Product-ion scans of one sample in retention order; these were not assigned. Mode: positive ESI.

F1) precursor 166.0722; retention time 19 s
<pre>
* 77.033, 312
* 80.046, 41
* 91.046, 212
* 92.052, 45
* 92.961, 43
* 93.051, 47
* 93.064, 58
* 95.041, 43
* 102.038, 36
* 103.046, 1000
* 104.047, 84
* 106.062, 47
* 107.047, 41
* 118.055, 105
* 119.064, 82
* 120.071, 422
* 121.075, 38
</pre>

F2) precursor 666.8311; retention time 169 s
<pre>
* 127.087, 135
* 155.081, 215
* 203.106, 222
* 230.118, 120
* 244.131, 260
* 271.140, 97
* 288.114, 111
* 291.106, 91
* 350.131, 125
* 433.247, 100
* 435.227, 95
* 463.210, 109
* 488.238, 99
* 517.773, 114
* 524.242, 110
* 581.270, 90
* 582.287, 95
* 638.317, 114
* 663.310, 116
* 664.300, 96
* 665.314, 182
* 666.828, 1000
</pre>

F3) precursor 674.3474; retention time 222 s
<pre>
* 116.072, 493
* 120.082, 837
* 187.072, 337
* 211.142, 439
* 213.124, 680
* 215.141, 432
* 217.134, 585
* 226.122, 333
* 229.151, 459
* 230.111, 377
* 244.129, 415
* 245.125, 612
* 247.109, 320
* 270.145, 660
* 270.187, 350
* 312.191, 330
* 326.209, 316
* 352.197, 422
* 430.223, 677
* 527.280, 1000
* 528.280, 299
* 672.320, 323
</pre>

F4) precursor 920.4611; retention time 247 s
<pre>
* 211.142, 86
* 213.126, 91
* 228.111, 128
* 229.150, 104
* 245.124, 145
* 327.248, 92
* 344.181, 1000
* 345.187, 125
* 440.250, 96
* 513.262, 105
* 515.279, 89
* 542.263, 103
* 577.303, 94
* 588.305, 523
* 589.307, 129
* 758.409, 183
* 800.419, 229
* 836.391, 107
* 866.443, 92
* 884.452, 111
* 904.112, 86
* 920.464, 119
</pre>

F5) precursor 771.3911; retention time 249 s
<pre>
* 156.088, 261
* 189.133, 244
* 217.120, 332
* 226.115, 583
* 227.102, 376
* 229.151, 258
* 245.124, 315
* 280.163, 363
* 341.146, 397
* 342.152, 336
* 344.181, 780
* 358.175, 1000
* 359.178, 298
* 445.222, 237
* 508.262, 325
* 524.285, 258
* 530.242, 244
* 588.304, 451
* 589.304, 380
* 653.325, 258
* 654.267, 254
* 771.399, 444
</pre>

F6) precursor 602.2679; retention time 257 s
<pre>
* 116.073, 185
* 118.098, 213
* 136.073, 266
* 159.939, 185
* 160.100, 180
* 167.081, 251
* 186.143, 170
* 204.133, 170
* 213.095, 170
* 217.137, 1000
* 229.153, 501
* 263.137, 375
* 263.894, 167
* 326.131, 170
* 328.141, 177
* 333.146, 172
* 341.144, 165
* 360.191, 423
* 389.156, 162
* 392.666, 182
* 399.002, 170
* 489.193, 208
</pre>

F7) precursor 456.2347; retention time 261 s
<pre>
* 116.068, 162
* 120.081, 173
* 136.075, 1000
* 137.076, 269
* 156.077, 183
* 183.172, 150
* 189.089, 155
* 193.101, 152
* 217.141, 178
* 229.160, 293
* 231.169, 239
* 235.145, 485
* 236.150, 232
* 263.141, 304
* 300.095, 150
* 311.202, 162
* 325.173, 173
* 369.692, 173
* 380.177, 190
* 383.224, 166
* 424.148, 164
* 426.216, 178
</pre>

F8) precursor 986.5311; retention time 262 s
<pre>
* 185.095, 95
* 195.112, 116
* 226.095, 112
* 229.160, 107
* 240.757, 99
* 344.172, 109
* 360.194, 128
* 365.222, 381
* 366.234, 102
* 439.523, 99
* 452.085, 95
* 480.282, 644
* 480.743, 104
* 481.288, 350
* 609.339, 121
* 628.380, 93
* 724.407, 170
* 725.407, 110
* 871.515, 174
* 872.472, 133
* 982.495, 116
* 986.525, 1000
</pre>

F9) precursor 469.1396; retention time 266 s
<pre>
* 86.038, 71
* 120.081, 71
* 136.018, 76
* 167.087, 79
* 188.961, 79
* 204.082, 76
* 205.094, 71
* 207.129, 84
* 218.088, 87
* 246.064, 1000
* 247.064, 196
* 247.109, 99
* 252.103, 87
* 268.936, 81
* 273.073, 91
* 277.112, 87
* 290.951, 76
* 323.062, 77
* 348.097, 81
* 349.132, 90
* 350.154, 82
* 389.678, 99
</pre>

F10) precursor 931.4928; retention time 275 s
<pre>
* 133.985, 145
* 215.141, 126
* 223.068, 131
* 227.106, 129
* 229.160, 290
* 232.073, 138
* 233.119, 140
* 245.136, 164
* 262.169, 145
* 270.143, 178
* 279.117, 133
* 287.000, 126
* 287.141, 138
* 305.152, 156
* 383.227, 1000
* 399.200, 135
* 468.199, 129
* 474.180, 217
* 508.084, 147
* 651.286, 220
* 776.893, 159
* 818.863, 135
</pre>

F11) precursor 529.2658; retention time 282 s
<pre>
* 89.867, 69
* 130.067, 68
* 131.011, 64
* 151.014, 58
* 151.097, 65
* 183.112, 63
* 184.236, 63
* 193.134, 60
* 199.122, 64
* 203.123, 64
* 227.118, 1000
* 228.117, 158
* 229.156, 273
* 230.163, 59
* 243.162, 63
* 255.113, 706
* 256.116, 336
* 283.107, 242
* 292.978, 70
* 384.027, 97
* 444.178, 58
* 490.706, 67
</pre>

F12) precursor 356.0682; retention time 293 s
<pre>
* 154.159, 159
* 159.030, 150
* 181.075, 130
* 207.056, 1000
* 208.061, 330
* 225.069, 228
* 237.035, 270
* 241.032, 146
* 244.031, 144
* 250.005, 130
* 253.046, 715
* 253.986, 144
* 255.044, 356
* 256.048, 175
* 262.046, 301
* 264.204, 142
* 273.056, 381
* 287.037, 122
* 288.032, 137
* 290.039, 135
* 299.032, 232
* 301.026, 133
</pre>

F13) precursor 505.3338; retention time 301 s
<pre>
* 114.038, 104
* 120.085, 98
* 154.125, 112
* 175.081, 109
* 187.083, 134
* 202.113, 95
* 221.033, 90
* 227.146, 105
* 230.115, 98
* 240.112, 135
* 244.165, 100
* 252.933, 91
* 285.104, 109
* 297.124, 151
* 329.044, 111
* 337.168, 98
* 351.152, 116
* 370.916, 114
* 373.151, 104
* 413.081, 148
* 430.237, 104
* 505.333, 1000
</pre>

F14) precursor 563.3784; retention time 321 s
<pre>
* 173.078, 103
* 175.037, 97
* 220.921, 103
* 231.030, 110
* 232.077, 104
* 235.106, 108
* 305.113, 113
* 307.911, 108
* 309.123, 137
* 313.939, 144
* 318.014, 99
* 320.266, 101
* 368.672, 104
* 387.934, 104
* 396.825, 119
* 399.054, 115
* 454.507, 112
* 456.034, 106
* 463.874, 103
* 470.991, 122
* 497.237, 101
* 563.377, 1000
</pre>

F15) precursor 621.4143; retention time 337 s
<pre>
* 115.958, 126
* 145.100, 105
* 214.064, 146
* 225.023, 118
* 226.995, 136
* 233.122, 99
* 267.120, 113
* 278.991, 111
* 288.858, 113
* 301.097, 124
* 303.960, 138
* 359.168, 113
* 373.208, 124
* 373.992, 118
* 375.659, 130
* 395.475, 159
* 419.953, 101
* 445.137, 144
* 464.991, 118
* 527.493, 122
* 548.895, 118
* 621.416, 1000
</pre>

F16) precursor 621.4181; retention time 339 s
<pre>
* 123.126, 89
* 149.012, 90
* 151.004, 72
* 192.069, 81
* 202.107, 83
* 205.040, 77
* 221.992, 96
* 228.015, 84
* 241.114, 86
* 263.016, 92
* 278.924, 75
* 283.126, 102
* 332.932, 107
* 401.128, 75
* 432.979, 96
* 434.159, 90
* 460.889, 108
* 460.957, 80
* 470.123, 119
* 506.194, 81
* 568.351, 83
* 621.413, 1000
</pre>

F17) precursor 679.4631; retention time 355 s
<pre>
* 86.095, 123
* 131.006, 121
* 167.019, 106
* 192.078, 116
* 258.113, 127
* 291.130, 116
* 347.039, 119
* 362.098, 125
* 369.948, 92
* 377.167, 87
* 379.030, 106
* 399.184, 89
* 418.216, 87
* 440.027, 104
* 449.961, 104
* 457.010, 92
* 469.951, 91
* 470.417, 110
* 514.985, 91
* 533.064, 125
* 585.372, 92
* 679.457, 1000
</pre>

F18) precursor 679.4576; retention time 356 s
<pre>
* 121.092, 121
* 170.083, 145
* 238.133, 147
* 314.088, 160
* 340.014, 121
* 346.177, 113
* 435.859, 108
* 437.175, 121
* 441.190, 119
* 459.180, 117
* 578.299, 121
* 581.161, 119
* 599.753, 110
* 620.964, 136
* 622.856, 154
* 633.015, 136
* 635.122, 117
* 637.891, 117
* 647.355, 123
* 654.872, 119
* 677.431, 121
* 679.461, 1000
</pre>

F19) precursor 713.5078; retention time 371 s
<pre>
* 103.040, 67
* 105.911, 68
* 216.002, 67
* 227.112, 59
* 233.180, 60
* 259.091, 64
* 282.281, 344
* 283.287, 116
* 297.286, 113
* 299.306, 1000
* 300.095, 72
* 300.309, 359
* 409.236, 60
* 437.198, 94
* 438.199, 102
* 468.023, 84
* 472.454, 67
* 502.195, 60
* 513.881, 88
* 522.279, 67
* 529.134, 62
* 670.321, 72
</pre>

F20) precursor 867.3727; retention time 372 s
<pre>
* 438.195, 51
* 453.166, 1000
* 453.220, 50
* 454.171, 241
* 455.169, 111
* 456.177, 33
</pre>

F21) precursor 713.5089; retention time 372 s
<pre>
* 71.064, 101
* 113.066, 119
* 117.088, 106
* 131.001, 99
* 140.070, 99
* 143.081, 106
* 167.002, 96
* 175.131, 90
* 199.038, 128
* 205.142, 98
* 236.843, 93
* 240.239, 91
* 243.243, 114
* 282.284, 345
* 285.907, 101
* 297.293, 158
* 299.305, 1000
* 300.308, 265
* 368.245, 98
* 437.197, 153
* 438.196, 114
* 676.237, 119
</pre>

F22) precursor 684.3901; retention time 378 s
<pre>
* 86.099, 134
* 129.109, 113
* 130.998, 103
* 151.009, 105
* 153.053, 136
* 153.201, 97
* 153.903, 136
* 164.999, 99
* 266.932, 128
* 270.187, 481
* 271.187, 138
* 272.200, 1000
* 272.259, 152
* 273.207, 239
* 274.082, 123
* 278.892, 119
* 417.189, 119
* 426.514, 99
* 437.194, 105
* 439.178, 123
* 485.195, 99
* 490.147, 121
</pre>

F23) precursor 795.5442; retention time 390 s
<pre>
* 130.999, 76
* 169.022, 94
* 175.137, 79
* 177.899, 82
* 242.029, 97
* 254.079, 78
* 259.200, 85
* 279.107, 68
* 325.123, 84
* 358.021, 79
* 385.202, 68
* 406.198, 72
* 455.193, 69
* 466.356, 75
* 551.167, 109
* 640.017, 69
* 669.004, 69
* 690.513, 112
* 769.095, 78
* 793.473, 76
* 793.538, 73
* 795.543, 1000
</pre>

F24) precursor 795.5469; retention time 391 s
<pre>
* 68.045, 124
* 118.090, 149
* 141.063, 136
* 148.974, 134
* 151.007, 174
* 211.096, 134
* 289.224, 131
* 405.341, 120
* 509.843, 113
* 579.027, 131
* 630.878, 113
* 638.028, 156
* 648.951, 118
* 663.131, 120
* 685.435, 152
* 691.010, 111
* 696.230, 111
* 714.757, 145
* 721.005, 111
* 754.976, 111
* 790.976, 129
* 795.546, 1000
</pre>

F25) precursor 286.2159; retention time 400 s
<pre>
* 119.083, 123
* 120.044, 121
* 126.983, 111
* 132.050, 125
* 137.042, 119
* 147.046, 115
* 154.070, 121
* 158.059, 121
* 159.069, 435
* 160.077, 143
* 161.044, 117
* 161.074, 117
* 172.076, 191
* 178.045, 109
* 183.067, 183
* 184.075, 274
* 186.090, 107
* 188.072, 175
* 198.088, 131
* 212.105, 115
* 284.208, 215
* 286.216, 1000
</pre>

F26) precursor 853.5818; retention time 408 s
<pre>
* 101.094, 171
* 175.034, 179
* 175.139, 222
* 176.066, 125
* 193.062, 173
* 233.174, 141
* 310.305, 165
* 343.217, 141
* 347.047, 127
* 389.151, 233
* 521.252, 176
* 573.223, 141
* 608.999, 160
* 625.539, 187
* 627.102, 165
* 643.216, 146
* 668.854, 127
* 688.022, 133
* 759.520, 138
* 785.031, 146
* 815.017, 195
* 853.583, 1000
</pre>

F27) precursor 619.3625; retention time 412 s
<pre>
* 101.066, 128
* 132.981, 126
* 204.155, 91
* 206.040, 117
* 256.009, 86
* 296.198, 86
* 308.762, 103
* 309.118, 99
* 312.936, 111
* 327.329, 101
* 351.137, 126
* 368.034, 103
* 415.240, 93
* 456.673, 89
* 516.036, 97
* 526.502, 109
* 539.979, 86
* 544.701, 152
* 575.357, 101
* 583.285, 93
* 616.586, 93
* 619.370, 1000
</pre>

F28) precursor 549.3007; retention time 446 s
<pre>
* 104.993, 141
* 112.030, 79
* 135.115, 84
* 180.996, 76
* 183.005, 71
* 201.018, 64
* 215.100, 245
* 233.109, 109
* 265.210, 57
* 266.192, 84
* 268.093, 74
* 285.188, 60
* 345.055, 83
* 358.160, 68
* 379.171, 1000
* 380.120, 68
* 380.174, 283
* 381.182, 63
* 381.240, 84
* 404.981, 61
* 459.027, 61
* 549.298, 188
</pre>

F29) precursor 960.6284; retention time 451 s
<pre>
* 455.297, 1000
* 456.301, 265
* 457.304, 44
* 527.316, 319
* 528.318, 95
* 529.325, 34
</pre>

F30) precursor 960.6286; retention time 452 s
<pre>
* 133.990, 36
* 208.137, 32
* 298.214, 34
* 358.193, 42
* 381.243, 37
* 415.067, 32
* 428.206, 32
* 453.400, 40
* 453.769, 36
* 455.295, 1000
* 456.207, 32
* 456.300, 273
* 456.946, 40
* 527.319, 301
* 528.319, 207
* 528.622, 32
* 531.033, 37
* 543.284, 36
* 685.428, 52
* 813.427, 32
* 865.307, 34
* 879.776, 33
</pre>

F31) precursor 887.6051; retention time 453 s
<pre>
* 171.150, 149
* 331.696, 102
* 341.654, 136
* 379.172, 122
* 383.214, 124
* 385.173, 96
* 385.240, 98
* 455.298, 1000
* 456.298, 472
* 456.340, 191
* 457.304, 108
* 471.059, 94
* 497.843, 94
* 527.316, 177
* 534.300, 100
* 549.296, 92
* 550.886, 90
* 637.198, 100
* 637.303, 106
* 651.306, 92
* 722.322, 108
* 847.078, 102
</pre>

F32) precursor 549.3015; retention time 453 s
<pre>
* 104.991, 86
* 105.005, 101
* 117.057, 56
* 149.021, 60
* 160.987, 50
* 162.020, 61
* 169.208, 53
* 191.027, 53
* 194.053, 52
* 233.112, 228
* 234.122, 94
* 243.119, 52
* 273.089, 46
* 287.128, 52
* 330.999, 63
* 359.211, 52
* 379.171, 1000
* 379.235, 54
* 380.174, 167
* 531.318, 54
* 533.166, 48
* 547.343, 46
</pre>

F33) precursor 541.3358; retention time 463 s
<pre>
* 132.108, 141
* 169.047, 129
* 172.036, 107
* 187.058, 163
* 197.111, 92
* 204.059, 94
* 214.128, 131
* 225.148, 141
* 227.143, 133
* 263.049, 137
* 296.001, 129
* 369.230, 92
* 371.158, 101
* 371.206, 233
* 373.233, 99
* 395.281, 317
* 396.277, 302
* 407.441, 118
* 427.208, 94
* 451.494, 139
* 538.375, 99
* 541.341, 1000
</pre>

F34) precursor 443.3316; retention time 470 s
<pre>
* 102.092, 94
* 165.090, 70
* 193.101, 59
* 201.074, 129
* 209.085, 66
* 270.182, 220
* 277.141, 63
* 282.184, 59
* 301.146, 85
* 311.188, 94
* 329.051, 135
* 329.109, 98
* 337.007, 105
* 341.323, 98
* 343.324, 81
* 349.039, 96
* 352.091, 79
* 356.288, 46
* 427.310, 70
* 440.407, 79
* 441.400, 78
* 443.331, 1000
</pre>

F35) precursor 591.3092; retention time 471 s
<pre>
* 89.059, 118
* 104.995, 97
* 119.005, 129
* 147.001, 97
* 164.927, 114
* 169.047, 141
* 176.066, 101
* 233.108, 114
* 305.136, 91
* 351.244, 106
* 357.309, 122
* 361.160, 169
* 380.180, 105
* 421.115, 99
* 421.179, 1000
* 422.182, 462
* 423.189, 154
* 522.528, 116
* 528.255, 93
* 575.319, 93
* 588.419, 108
* 589.568, 108
</pre>

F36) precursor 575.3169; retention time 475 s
<pre>
* 104.991, 86
* 127.113, 62
* 129.059, 59
* 135.004, 66
* 140.068, 55
* 149.016, 76
* 205.120, 62
* 215.102, 86
* 233.114, 167
* 234.116, 49
* 272.826, 48
* 275.131, 54
* 289.146, 50
* 356.206, 52
* 379.170, 1000
* 379.771, 52
* 380.173, 233
* 381.169, 57
* 383.265, 54
* 391.025, 57
* 401.201, 56
* 575.318, 127
</pre>

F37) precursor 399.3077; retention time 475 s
<pre>
* 147.966, 73
* 164.930, 115
* 168.862, 88
* 169.935, 78
* 184.895, 46
* 188.055, 110
* 200.914, 86
* 204.082, 57
* 260.104, 83
* 283.117, 49
* 298.929, 49
* 306.249, 88
* 313.106, 73
* 327.241, 68
* 336.362, 106
* 343.217, 100
* 361.157, 79
* 370.010, 91
* 386.369, 49
* 399.307, 1000
</pre>

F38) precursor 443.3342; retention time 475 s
<pre>
* 66.035, 44
* 83.048, 67
* 128.126, 84
* 160.034, 68
* 163.102, 84
* 179.148, 63
* 234.116, 48
* 253.177, 107
* 275.796, 37
* 277.075, 36
* 283.104, 72
* 307.280, 68
* 309.074, 104
* 322.897, 73
* 332.229, 39
* 340.328, 50
* 383.140, 54
* 428.792, 39
* 438.378, 54
* 440.395, 62
* 441.326, 46
* 443.334, 1000
</pre>

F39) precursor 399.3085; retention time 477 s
<pre>
* 84.952, 120
* 107.086, 111
* 157.090, 105
* 205.766, 82
* 219.210, 116
* 257.079, 85
* 258.024, 131
* 339.230, 91
* 399.310, 1000
</pre>

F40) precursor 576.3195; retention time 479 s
<pre>
* 97.099, 64
* 104.996, 58
* 142.004, 50
* 149.015, 45
* 168.880, 45
* 215.098, 94
* 233.109, 123
* 254.986, 54
* 264.178, 47
* 282.789, 53
* 311.255, 58
* 331.060, 59
* 364.933, 47
* 365.203, 55
* 378.292, 43
* 379.172, 1000
* 380.171, 94
* 400.007, 48
* 405.184, 218
* 406.218, 43
* 411.289, 45
* 573.677, 62
</pre>

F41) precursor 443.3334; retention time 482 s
<pre>
* 82.064, 103
* 89.873, 116
* 131.004, 86
* 147.119, 109
* 169.089, 128
* 188.963, 112
* 209.113, 91
* 220.020, 124
* 256.124, 109
* 258.883, 86
* 259.197, 103
* 303.680, 116
* 313.067, 114
* 324.943, 118
* 326.845, 173
* 347.155, 86
* 349.957, 101
* 354.175, 118
* 399.001, 95
* 428.326, 95
* 440.353, 91
* 443.333, 1000
</pre>

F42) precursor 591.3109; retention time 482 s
<pre>
* 84.082, 84
* 137.091, 79
* 137.128, 64
* 149.022, 93
* 183.053, 61
* 217.117, 61
* 223.092, 75
* 233.107, 65
* 291.164, 76
* 310.946, 60
* 355.280, 88
* 362.115, 64
* 386.091, 68
* 421.182, 1000
* 422.186, 96
* 423.177, 81
* 460.326, 56
* 514.070, 73
* 539.297, 56
* 555.993, 64
* 571.355, 65
* 589.385, 142
</pre>

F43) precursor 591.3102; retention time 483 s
<pre>
* 147.003, 193
* 149.041, 93
* 155.141, 110
* 190.085, 150
* 264.123, 140
* 271.115, 112
* 286.906, 104
* 304.106, 108
* 310.322, 119
* 361.151, 108
* 376.318, 112
* 379.172, 129
* 379.832, 144
* 380.215, 117
* 421.181, 1000
* 422.187, 205
* 423.189, 95
* 423.225, 97
* 429.297, 100
* 430.955, 93
* 457.299, 95
* 591.311, 242
</pre>

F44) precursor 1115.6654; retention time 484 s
<pre>
* 127.037, 68
* 172.072, 85
* 176.996, 68
* 189.075, 245
* 190.080, 75
* 361.081, 92
* 438.036, 76
* 440.253, 67
* 448.348, 68
* 451.236, 81
* 456.258, 75
* 564.231, 84
* 569.326, 1000
* 569.415, 130
* 570.329, 329
* 570.379, 115
* 591.312, 75
* 789.242, 82
* 800.102, 72
* 851.110, 81
* 1001.617, 81
* 1043.231, 79
</pre>

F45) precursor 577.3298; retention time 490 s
<pre>
* 104.986, 80
* 131.108, 85
* 137.135, 79
* 161.941, 79
* 184.889, 87
* 199.131, 79
* 214.998, 74
* 215.099, 130
* 233.116, 280
* 233.174, 74
* 261.146, 127
* 291.337, 114
* 379.170, 1000
* 380.172, 209
* 381.178, 76
* 407.202, 677
* 407.275, 76
* 408.201, 249
* 409.209, 79
* 423.243, 79
* 573.333, 76
* 575.414, 74
</pre>

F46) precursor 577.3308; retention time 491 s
<pre>
* 129.056, 54
* 149.020, 197
* 195.159, 47
* 215.101, 79
* 220.965, 51
* 233.111, 189
* 238.120, 63
* 243.127, 76
* 250.725, 50
* 261.145, 100
* 379.170, 1000
* 380.174, 182
* 381.175, 162
* 397.240, 55
* 399.212, 49
* 407.201, 473
* 408.202, 103
* 408.243, 60
* 445.368, 58
* 575.394, 48
* 575.493, 51
* 577.328, 111
</pre>

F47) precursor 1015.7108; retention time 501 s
<pre>
* 270.981, 66
* 322.803, 86
* 338.856, 79
* 355.239, 71
* 557.165, 70
* 560.803, 69
* 565.417, 74
* 600.528, 78
* 601.312, 79
* 652.854, 66
* 654.104, 75
* 667.082, 63
* 685.437, 1000
* 686.440, 895
* 687.438, 215
* 688.461, 87
* 800.569, 74
* 879.517, 65
* 880.407, 63
* 973.214, 66
* 1002.108, 67
* 1012.626, 63
</pre>

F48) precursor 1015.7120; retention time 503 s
<pre>
* 135.002, 110
* 173.119, 113
* 176.082, 143
* 350.243, 93
* 351.256, 97
* 352.151, 119
* 352.942, 104
* 353.255, 93
* 355.282, 184
* 480.892, 95
* 577.521, 95
* 584.805, 117
* 591.526, 106
* 624.904, 102
* 663.442, 100
* 683.219, 95
* 685.434, 1000
* 685.512, 121
* 686.442, 634
* 686.616, 95
* 687.450, 247
* 687.515, 104
</pre>

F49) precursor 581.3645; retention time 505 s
<pre>
* 107.049, 108
* 121.105, 79
* 169.046, 109
* 170.053, 73
* 187.065, 140
* 207.109, 94
* 211.131, 102
* 211.157, 77
* 219.175, 102
* 237.137, 79
* 248.166, 140
* 265.178, 171
* 266.176, 77
* 357.189, 140
* 385.226, 74
* 395.266, 112
* 412.229, 110
* 435.305, 320
* 435.361, 82
* 436.312, 125
* 519.266, 98
* 581.365, 1000
</pre>

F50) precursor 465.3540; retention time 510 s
<pre>
* 49.955, 93
* 87.100, 87
* 91.053, 70
* 102.108, 112
* 132.103, 84
* 155.032, 62
* 188.947, 87
* 192.952, 81
* 193.049, 51
* 198.968, 58
* 225.127, 73
* 234.070, 76
* 299.056, 75
* 330.665, 75
* 331.211, 62
* 353.232, 86
* 354.228, 95
* 368.350, 78
* 369.156, 84
* 402.236, 64
* 463.338, 82
* 465.355, 1000
</pre>

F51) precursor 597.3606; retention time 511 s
<pre>
* 109.114, 98
* 151.036, 118
* 211.055, 111
* 211.129, 239
* 229.067, 197
* 229.989, 102
* 230.073, 107
* 252.150, 104
* 256.958, 102
* 378.899, 104
* 399.201, 570
* 399.288, 118
* 400.206, 175
* 409.291, 409
* 410.303, 139
* 427.230, 144
* 428.235, 112
* 528.343, 132
* 538.351, 96
* 542.376, 118
* 595.341, 116
* 597.364, 1000
</pre>

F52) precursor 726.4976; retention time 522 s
<pre>
* 89.004, 32
* 109.107, 45
* 164.009, 31
* 176.066, 36
* 292.947, 34
* 294.302, 36
* 297.219, 36
* 537.137, 36
* 586.489, 34
* 643.368, 31
* 648.375, 32
* 660.657, 31
* 683.483, 46
* 685.433, 1000
* 686.238, 32
* 686.363, 34
* 686.436, 489
* 687.438, 105
* 688.450, 84
</pre>

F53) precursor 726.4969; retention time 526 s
<pre>
* 164.009, 73
* 339.281, 43
* 443.152, 43
* 496.248, 43
* 526.758, 42
* 552.327, 66
* 553.324, 42
* 563.508, 80
* 578.964, 46
* 585.523, 41
* 607.395, 56
* 608.398, 40
* 610.393, 49
* 644.798, 45
* 663.460, 44
* 684.497, 46
* 685.438, 1000
* 686.436, 723
* 687.442, 157
* 688.429, 57
* 689.843, 43
* 703.436, 64
</pre>

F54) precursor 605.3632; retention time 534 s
<pre>
* 104.993, 117
* 132.989, 97
* 134.995, 75
* 136.013, 85
* 149.018, 73
* 243.128, 68
* 255.825, 67
* 261.139, 91
* 283.271, 55
* 291.110, 64
* 292.261, 82
* 302.735, 55
* 379.168, 107
* 379.209, 81
* 407.201, 1000
* 408.198, 157
* 409.208, 87
* 435.005, 59
* 435.236, 172
* 602.488, 65
* 603.403, 121
* 605.356, 97
</pre>

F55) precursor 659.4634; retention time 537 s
<pre>
* 174.992, 108
* 175.152, 102
* 197.069, 116
* 225.056, 120
* 244.165, 108
* 255.161, 108
* 271.144, 104
* 273.168, 114
* 293.703, 136
* 357.272, 118
* 371.239, 126
* 399.291, 112
* 467.266, 118
* 495.268, 179
* 517.849, 140
* 521.444, 132
* 551.331, 522
* 605.367, 120
* 607.388, 1000
* 617.311, 165
* 643.890, 104
* 656.369, 104
</pre>

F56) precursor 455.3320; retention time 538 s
<pre>
* 80.972, 152
* 87.980, 119
* 113.093, 96
* 169.050, 127
* 177.043, 64
* 178.905, 117
* 184.886, 92
* 191.172, 125
* 199.142, 107
* 211.090, 111
* 245.007, 70
* 268.115, 101
* 271.167, 99
* 300.794, 70
* 302.361, 58
* 373.159, 53
* 374.442, 64
* 412.257, 72
* 419.302, 70
* 435.361, 113
* 455.338, 1000
</pre>

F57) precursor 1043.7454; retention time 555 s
<pre>
* 207.206, 98
* 282.842, 91
* 338.340, 91
* 360.130, 107
* 375.293, 97
* 378.330, 82
* 378.841, 86
* 381.299, 204
* 382.298, 166
* 383.274, 145
* 402.324, 82
* 607.425, 97
* 615.572, 91
* 683.197, 88
* 685.026, 93
* 685.435, 1000
* 685.553, 91
* 686.438, 238
* 687.053, 95
* 687.444, 213
* 703.449, 95
* 896.173, 100
</pre>

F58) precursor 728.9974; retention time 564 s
<pre>
* 117.090, 34
* 164.008, 82
* 175.130, 72
* 256.169, 33
* 586.506, 36
* 589.521, 50
* 591.541, 79
* 683.474, 37
* 684.467, 34
* 685.437, 1000
* 685.514, 42
* 686.438, 588
* 686.527, 41
* 687.441, 178
* 688.444, 47
* 726.503, 109
* 728.989, 196
</pre>

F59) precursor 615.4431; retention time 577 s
<pre>
* 81.069, 126
* 87.042, 124
* 155.151, 108
* 175.039, 132
* 186.892, 114
* 188.101, 132
* 232.128, 108
* 289.156, 116
* 322.832, 94
* 348.790, 110
* 373.121, 96
* 409.116, 96
* 459.121, 96
* 466.352, 128
* 549.128, 110
* 567.319, 100
* 573.492, 102
* 598.499, 112
* 611.906, 132
* 612.398, 118
* 613.138, 128
* 615.444, 1000
</pre>

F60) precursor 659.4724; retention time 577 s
<pre>
* 45.927, 96
* 111.115, 128
* 148.925, 85
* 163.905, 88
* 184.886, 87
* 209.191, 96
* 209.223, 117
* 277.052, 104
* 282.816, 85
* 312.294, 104
* 314.257, 108
* 439.206, 241
* 495.262, 1000
* 495.357, 90
* 496.292, 217
* 551.331, 480
* 552.339, 143
* 606.041, 90
* 607.387, 621
* 608.389, 144
* 657.587, 122
* 659.476, 502
</pre>

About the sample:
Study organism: Homo sapiens
Acquired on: maXis
Preparation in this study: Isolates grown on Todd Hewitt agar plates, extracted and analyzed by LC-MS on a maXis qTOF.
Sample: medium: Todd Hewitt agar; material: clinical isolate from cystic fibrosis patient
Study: CF Strains Todd Hewitt Agar
Keywords: Cystic fibrosis, bacterial isolates
